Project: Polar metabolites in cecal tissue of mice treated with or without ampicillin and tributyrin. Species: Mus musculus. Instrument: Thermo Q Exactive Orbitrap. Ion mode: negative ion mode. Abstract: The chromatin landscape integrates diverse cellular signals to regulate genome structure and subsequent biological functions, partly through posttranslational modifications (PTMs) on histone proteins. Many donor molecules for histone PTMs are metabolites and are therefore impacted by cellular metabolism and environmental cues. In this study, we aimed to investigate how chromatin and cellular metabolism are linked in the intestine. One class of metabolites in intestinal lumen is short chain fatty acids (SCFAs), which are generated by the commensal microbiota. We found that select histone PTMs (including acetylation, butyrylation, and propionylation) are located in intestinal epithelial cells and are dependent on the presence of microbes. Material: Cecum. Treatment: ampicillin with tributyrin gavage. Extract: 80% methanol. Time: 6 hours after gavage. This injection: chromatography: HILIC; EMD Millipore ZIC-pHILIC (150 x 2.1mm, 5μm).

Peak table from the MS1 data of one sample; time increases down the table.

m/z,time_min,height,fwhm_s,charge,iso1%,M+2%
94.041,6.92,3.8e4,13,-,-,-
146.036,6.92,3.7e4,42,-,-,-
158.047,6.92,3.6e4,13,-,-,-
551.286,6.93,3.7e4,15,1,32,-
138.067,6.95,7.9e4,11,-,-,-
97.041,6.95,4.6e4,38,-,-,-
135.031,6.95,3.9e4,21,-,-,-
61.008,6.98,1.5e5,10,-,-,-
151.007,6.98,5.6e4,25,-,-,-
243.033,6.98,4.9e4,17,-,-,-
93.009,6.98,4.0e4,8,-,-,-
660.343,6.99,5.4e4,19,1,35,-
539.287,6.99,4.0e4,17,1,30,-
72.994,7.02,1.3e5,8,-,-,-
170.082,7.02,6.2e4,34,-,-,-
110.044,7.02,3.6e4,53,-,-,-
191.057,7.05,4.0e4,23,-,-,-
310.116,7.05,4.0e4,15,-,-,-
203.997,7.05,3.7e4,19,-,-,-
732.427,7.05,3.9e4,27,-,-,-
146.028,7.08,4.1e4,17,-,-,-
176.039,7.11,1.5e5,19,-,-,-
60.978,7.11,1.4e5,11,-,-,-
125.024,7.11,9.2e4,26,-,-,-
177.023,7.11,6.8e4,23,-,-,-
93.010,7.11,6.7e4,11,-,-,-
524.244,7.12,5.7e4,17,1,31,-
769.200,7.12,5.6e4,23,1,41,11
74.025,7.14,8.6e4,28,-,-,-
220.018,7.14,4.2e4,21,-,-,-
233.012,7.14,4.0e4,17,-,-,-
529.284,7.15,7.4e4,19,-,-,-
734.443,7.15,6.2e4,26,1,45,14
673.221,7.15,5.8e4,36,-,-,-
528.264,7.15,5.4e4,23,1,26,-
465.106,7.15,5.1e4,26,-,-,-
91.030,7.17,2.3e5,19,-,-,-
66.010,7.17,1.6e5,15,-,-,-
213.976,7.17,1.4e5,21,-,-,-
143.035,7.17,7.9e4,32,-,-,-
